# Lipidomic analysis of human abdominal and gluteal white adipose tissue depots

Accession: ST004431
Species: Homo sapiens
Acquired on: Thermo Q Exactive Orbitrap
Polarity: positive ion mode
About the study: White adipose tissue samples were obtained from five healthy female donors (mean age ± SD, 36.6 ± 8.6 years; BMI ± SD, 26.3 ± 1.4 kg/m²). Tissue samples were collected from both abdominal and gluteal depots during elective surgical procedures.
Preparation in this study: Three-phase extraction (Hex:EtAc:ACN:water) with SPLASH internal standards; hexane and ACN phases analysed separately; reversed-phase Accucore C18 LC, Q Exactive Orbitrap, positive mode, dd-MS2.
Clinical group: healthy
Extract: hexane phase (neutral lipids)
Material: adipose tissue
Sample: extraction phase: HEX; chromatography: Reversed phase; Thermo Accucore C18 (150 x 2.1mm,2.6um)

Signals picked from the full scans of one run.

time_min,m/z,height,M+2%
3.75,690.4978,5.3e4,-
3.79,654.3333,7.4e5,9
3.79,683.3678,1.2e5,-
3.79,646.4721,7.9e4,-
3.79,339.2527,5.6e4,-
3.79,548.3473,5.1e4,-
3.79,611.5463,5.0e4,-
3.79,668.5476,4.9e4,-
3.84,342.3737,6.1e4,-
3.84,345.2643,6.0e4,-
3.88,384.3115,3.1e5,-
3.88,418.3173,2.6e5,-
3.88,353.3422,2.5e5,-
3.88,484.4373,1.7e5,-
3.88,398.4002,1.1e5,-
3.88,328.3580,1.1e5,-
3.92,375.3224,3.3e5,-
3.92,674.4128,5.0e4,-
3.92,774.5502,4.7e4,-
3.92,258.2069,4.6e4,-
3.97,399.1788,5.8e5,-
3.97,350.3271,3.0e5,-
3.97,256.2640,2.5e5,-
3.97,453.3437,8.0e4,-
3.97,476.3078,7.7e4,-
4.01,298.3474,1.6e5,-
4.01,672.5265,6.2e4,-
4.01,430.8548,4.9e4,-
4.06,300.2903,5.4e5,-
4.06,317.2692,3.0e5,-
4.06,682.3645,3.0e5,-
4.06,584.4740,1.4e5,-
4.06,586.5421,6.6e4,-
4.10,554.1773,5.2e5,29
4.10,623.4539,3.2e5,-
4.10,371.1020,1.7e5,-
4.10,441.8883,9.3e4,-
4.10,429.2620,7.4e4,-
4.10,337.2742,6.1e4,-
4.10,602.4450,5.9e4,-
4.10,452.3382,5.8e4,-
4.10,891.7856,5.5e4,-
4.10,901.8065,5.4e4,-
4.15,358.3685,5.5e5,-
4.15,518.3702,2.5e5,-
4.15,540.4479,2.1e5,-
4.19,384.2082,8.6e5,-
4.19,689.4934,1.6e5,-
4.19,430.3901,1.3e5,-
4.19,628.4994,8.6e4,-
4.19,371.3274,8.1e4,-
4.24,513.3885,3.6e5,-
4.24,667.4801,2.1e5,-
4.24,711.5063,1.1e5,-
4.24,733.5199,9.3e4,-
4.24,497.4253,8.3e4,-
4.24,663.4550,5.3e4,-
4.24,306.2429,5.0e4,-
4.28,535.9033,2.4e5,-
4.28,372.1668,6.8e4,-
4.28,696.5793,5.6e4,-
4.32,452.3956,3.3e5,-
4.32,689.9949,1.3e5,-
4.32,415.1066,6.5e4,-
4.32,466.4116,6.0e4,-
4.32,385.8736,5.0e4,-
4.37,513.8902,1.9e5,-
4.37,667.9820,1.5e5,-
4.37,385.2107,1.4e5,-
4.37,368.2205,1.1e5,-
4.37,624.4595,8.2e4,-
4.37,453.2201,6.7e4,-
4.37,336.1293,6.5e4,-
4.37,369.3846,6.1e4,-
4.37,447.8466,5.0e4,-
4.41,407.2843,4.9e5,-
4.41,623.9556,2.3e5,-
4.41,393.2901,1.6e5,-
4.41,400.1822,1.2e5,-
4.41,391.3423,1.1e5,-
4.41,373.9004,1.0e5,-
4.46,459.2668,6.3e5,-
4.46,408.3693,4.2e5,-
4.46,504.3245,3.5e5,-
4.46,645.4670,2.5e5,-
4.46,282.2797,1.2e5,-
4.46,477.0974,9.2e4,-
4.46,964.7157,8.1e4,-
4.46,514.8782,6.3e4,-
4.46,385.3792,5.7e4,-
4.46,300.2538,4.7e4,-
4.50,601.4406,4.1e5,-
4.50,270.2797,1.6e5,-
4.50,832.6367,1.2e5,-
4.50,255.1958,6.1e4,-
4.50,338.3423,5.9e4,-
4.50,482.8563,5.9e4,-
4.50,430.8548,5.7e4,-
4.54,385.2353,1.1e5,-
4.54,836.0894,7.2e4,-
4.54,294.2411,5.7e4,-
4.59,364.3426,4.3e5,-
4.59,579.4278,4.3e5,-
4.59,347.3161,2.7e5,-
4.59,363.2933,2.7e5,-
4.59,284.8704,1.3e5,-
4.59,469.3933,6.2e4,-
4.59,505.8593,5.3e4,-
4.63,557.4145,4.1e5,-
4.63,392.2654,2.1e5,-
4.63,549.0636,1.1e5,-
4.63,270.2150,7.8e4,-
4.63,325.2013,6.3e4,-
4.63,712.6090,6.2e4,-
4.68,535.4016,3.8e5,-
4.68,533.7192,1.9e5,-
4.68,408.3094,1.6e5,-
4.68,325.2718,1.5e5,-
4.68,577.7454,1.4e5,-
4.68,431.3844,1.2e5,-
4.68,563.7391,8.4e4,-
4.68,385.2754,7.8e4,-
4.68,272.2224,6.3e4,-
4.68,560.4169,5.4e4,-
4.72,303.2898,2.9e5,-
4.72,320.3164,1.4e5,-
4.72,504.7027,1.3e5,-
4.72,514.3920,7.9e4,-
4.72,814.5784,6.9e4,-
4.72,545.4618,6.6e4,-
4.77,342.3737,7.8e4,-
4.77,431.8589,7.3e4,-
4.77,287.2418,5.9e4,-
4.81,920.6895,7.6e4,-
4.81,391.8299,6.5e4,-
4.85,491.3756,2.9e5,-
4.85,769.5481,2.9e5,-
4.85,363.2523,2.2e5,-
4.85,356.2788,1.1e5,-
4.85,414.3219,7.0e4,-
4.85,592.4201,6.9e4,-
4.85,267.2324,6.9e4,-
4.85,341.2328,6.2e4,-
4.90,725.5219,8.1e5,-
4.90,469.3628,2.3e5,-
4.90,563.0701,1.5e5,-
4.90,578.0802,1.4e5,-
4.90,414.1836,1.1e5,-
4.90,876.6634,9.5e4,-
4.94,362.2985,1.4e6,-
4.94,703.5089,1.1e6,-
4.94,723.5894,6.4e5,-
4.94,660.4862,5.3e5,-
4.94,519.3756,4.0e5,-
4.94,468.3582,2.5e5,-
4.94,305.9127,1.5e5,-
4.94,378.3584,9.9e4,-
4.99,638.4729,5.5e5,-
4.99,792.0627,2.1e5,-
4.99,788.6108,1.4e5,-
4.99,835.5871,1.1e5,-
4.99,656.5300,9.6e4,-
4.99,796.7393,7.4e4,-
4.99,891.7849,6.3e4,-
5.03,340.2848,1.7e5,-
5.03,548.3943,1.6e5,-
5.03,813.5742,1.5e5,-
5.03,683.0005,1.4e5,-
5.03,618.3498,7.5e4,-
5.03,499.0799,6.9e4,-
5.03,255.1959,6.4e4,-
5.08,594.4465,6.2e5,-
5.08,288.9225,5.6e5,-
5.08,519.0438,2.3e5,-
5.08,395.3890,1.5e5,-
5.08,744.5842,1.3e5,-
5.08,519.7127,1.2e5,-
5.08,534.3870,1.1e5,-
5.08,412.4157,1.1e5,-
5.08,422.3850,8.6e4,-
5.08,640.5876,6.7e4,-
5.12,747.5352,5.6e5,-
5.12,409.3432,3.4e5,-
5.12,770.0499,2.5e5,-
5.12,791.5613,2.2e5,-
5.12,504.3688,1.8e5,-
5.12,363.2288,9.4e4,-
5.12,414.8685,8.8e4,-
5.12,852.7960,7.1e4,-
5.12,680.4817,7.0e4,-
5.12,474.3432,6.7e4,-
5.17,340.3943,5.0e5,-
5.17,454.4626,2.4e5,-
5.17,317.3055,1.6e5,-
5.17,568.4790,1.2e5,-
5.17,893.8008,8.5e4,-
5.17,586.4329,6.5e4,-
5.21,704.0104,8.6e5,-
5.21,628.1958,8.3e5,36
5.21,726.0235,7.2e5,-
5.21,700.5578,1.5e5,-
5.26,681.4957,1.4e6,-
5.26,594.9480,2.0e5,-
5.26,268.1993,7.4e4,-
5.26,357.3006,7.4e4,-
5.26,261.2218,6.2e4,-
5.31,572.9349,1.8e5,-
5.31,660.9874,1.7e5,-
5.31,340.3581,7.7e4,-
5.35,310.3110,3.8e5,-
5.35,528.9087,1.2e5,-
5.35,612.5045,1.1e5,-
5.35,492.8852,1.1e5,-
5.35,491.1127,7.0e4,-
5.39,637.9711,1.3e6,-
5.39,966.6316,3.0e5,-
5.39,423.3296,2.7e5,-
5.39,328.3215,2.6e5,-
5.39,352.2465,1.9e5,-
5.39,479.3356,8.3e4,-
5.39,907.7764,8.1e4,-
5.44,483.3779,9.8e5,-
5.44,1036.7735,2.4e5,-
5.44,616.9612,2.1e5,-
5.44,524.4531,1.2e5,-
5.44,1081.8035,1.2e5,-
5.44,1168.8523,9.9e4,-
5.48,992.7470,2.9e5,-
5.48,861.6716,2.6e5,-
5.48,306.8523,1.7e5,-
5.48,334.8762,1.1e5,-
5.48,532.3857,8.2e4,-
5.48,273.1854,6.8e4,-
5.53,803.5444,8.6e5,-
5.53,422.3271,8.4e5,-
5.53,454.2936,6.2e5,-
5.53,572.4340,5.2e5,-
5.53,450.3587,3.4e5,-
5.53,948.7206,3.2e5,-
5.53,504.3901,2.1e5,-
5.53,798.5925,1.8e5,-
5.53,480.3691,1.5e5,-
5.53,1124.8264,1.5e5,-
5.53,473.3251,1.1e5,-
5.53,358.1511,8.2e4,-
5.53,688.4992,8.1e4,-
5.53,726.6234,8.0e4,-
5.53,469.3938,6.8e4,-
5.57,540.4272,5.8e5,-
5.57,483.8794,5.8e5,-
5.57,461.3644,5.6e5,-
5.57,1080.7998,1.9e5,-
5.57,261.1490,1.7e5,-
5.57,845.6128,1.6e5,-
5.57,840.6567,1.6e5,-
5.57,480.4271,1.6e5,-
5.57,481.2558,1.6e5,-
5.57,659.2882,1.1e5,-
5.57,257.1000,1.0e5,-
5.57,346.8809,9.3e4,-
5.57,415.1063,9.2e4,-
5.57,507.3681,8.9e4,-
5.57,586.5419,8.2e4,-
5.62,881.7587,9.6e4,-
5.62,698.5939,8.1e4,-
5.62,598.5068,7.7e4,-
5.62,372.1668,7.3e4,-
5.62,464.8956,6.4e4,-
5.66,527.9057,1.1e6,-
5.66,904.6948,4.5e5,-
5.66,436.4002,2.5e5,-
5.66,1037.7772,1.5e5,-
5.66,680.4823,8.4e4,-
5.66,267.2323,7.6e4,-
5.66,287.1491,7.3e4,-
5.66,739.6291,6.7e4,-
5.66,272.2225,6.5e4,-
5.71,783.5756,9.4e5,-
5.71,772.6157,5.7e5,-
5.71,860.6682,5.4e5,-
5.71,301.2379,4.6e5,-
5.71,430.3900,3.7e5,-
5.71,371.1017,1.1e5,-
5.71,862.6753,1.1e5,-
5.71,294.2410,9.8e4,-
5.71,506.8957,8.8e4,-
5.71,478.3367,8.0e4,-
5.71,740.6393,7.2e4,-
5.75,451.3200,9.8e4,-
5.75,283.2272,8.6e4,-
5.80,816.6419,5.2e5,-
5.80,478.1792,2.5e5,-
5.80,405.3008,1.1e5,-
5.80,391.8299,6.9e4,-
5.84,829.6179,2.9e5,-
5.84,824.6624,2.7e5,-
5.84,392.3740,2.6e5,-
5.84,484.3811,2.4e5,-
5.84,298.3109,1.9e5,-
5.84,375.3474,1.3e5,-
5.84,386.3999,1.2e5,-
5.84,427.2831,8.5e4,-
5.84,532.4224,8.1e4,-
5.93,372.3280,1.1e6,-
5.93,852.6926,7.4e4,-
5.93,374.0634,6.0e4,-
5.98,948.6570,5.2e5,-
5.98,728.5892,4.7e5,-
5.98,419.3319,1.6e5,-
5.98,503.8877,1.1e5,-
5.98,315.2536,8.1e4,-
5.98,520.3338,7.4e4,-
5.98,696.5789,6.8e4,-
5.98,336.1293,6.3e4,-
5.98,281.2118,6.1e4,-
6.02,459.3032,8.8e5,-
6.02,338.3422,8.0e5,-
6.02,538.1459,1.1e5,-
6.06,504.3613,1.4e6,6
6.06,481.2851,5.4e5,-
6.06,684.5627,3.9e5,-
6.06,519.3599,1.4e5,-
6.06,492.3650,6.9e4,-
6.11,702.2149,9.9e5,45
6.11,497.2591,1.5e5,-
6.11,490.3464,1.4e5,-
6.11,253.1804,9.9e4,-
6.11,400.1824,9.4e4,-
6.11,698.5941,6.4e4,-
6.11,429.2620,6.2e4,-
6.15,640.5367,4.1e5,-
6.15,392.2661,1.8e5,-
6.15,553.4880,1.1e5,-
6.15,645.4675,8.2e4,-
6.15,474.3433,7.6e4,-
6.15,341.2694,7.4e4,-
6.15,739.6290,6.5e4,-
6.15,740.6398,6.4e4,-
6.20,457.2725,5.2e5,-
6.20,302.2332,5.8e4,-
6.24,596.5107,3.6e5,-
6.24,476.3543,3.5e5,-
6.24,354.3010,1.6e5,-
6.24,277.1289,1.1e5,-
6.24,454.4629,9.8e4,-
6.24,293.1746,8.5e4,-
6.24,726.6251,7.1e4,-
6.29,464.3748,1.3e6,-
6.29,376.3150,9.7e5,-
6.29,751.6213,4.7e5,-
6.29,257.1905,7.9e4,-
6.33,801.5541,2.9e5,-
6.33,521.3829,1.1e5,-
6.33,546.4375,9.5e4,-
6.33,552.3933,6.9e4,-
6.33,557.3472,6.7e4,-
6.37,432.3007,4.9e5,-
6.37,324.3267,1.6e5,-
6.37,375.8448,7.8e4,-
6.42,552.4845,3.4e5,-
6.42,356.9102,1.8e5,-
6.42,656.5103,1.5e5,-
6.42,294.2410,1.2e5,-
6.42,273.1854,6.6e4,-
6.46,326.3424,3.2e5,-
6.46,423.3270,2.9e5,-
6.46,509.4619,1.1e5,-
6.46,259.1331,1.0e5,-
6.46,551.3938,7.8e4,-
6.46,371.2802,6.9e4,-
6.46,322.1867,6.5e4,-
6.46,740.6400,6.2e4,-
6.51,450.3377,9.5e5,-
6.51,472.3196,5.9e5,-
6.51,411.1199,7.4e4,-
6.51,391.8301,6.9e4,-
6.55,386.4000,1.1e5,-
6.55,372.1669,7.7e4,-
6.55,399.3479,7.6e4,-
6.55,716.5310,7.1e4,-
6.55,507.3676,6.3e4,-
6.60,554.4428,5.5e5,-
6.60,422.3428,1.5e5,-
6.60,503.4146,1.3e5,-
6.60,683.3682,8.4e4,-
6.60,558.4373,6.6e4,-
6.60,272.9450,6.0e4,-
6.64,447.3843,4.2e5,-
6.64,289.2744,8.0e4,-
6.64,342.3739,7.6e4,-
6.69,495.3569,1.9e5,-
6.69,518.4335,1.7e5,-
6.69,407.3142,8.8e4,-
6.69,989.7645,8.4e4,-
6.73,259.1546,3.5e5,-
6.73,659.2884,1.3e5,-
6.73,881.7593,1.2e5,-
6.73,561.3391,1.1e5,-
6.73,365.2784,1.0e5,-
6.73,907.7775,7.9e4,-
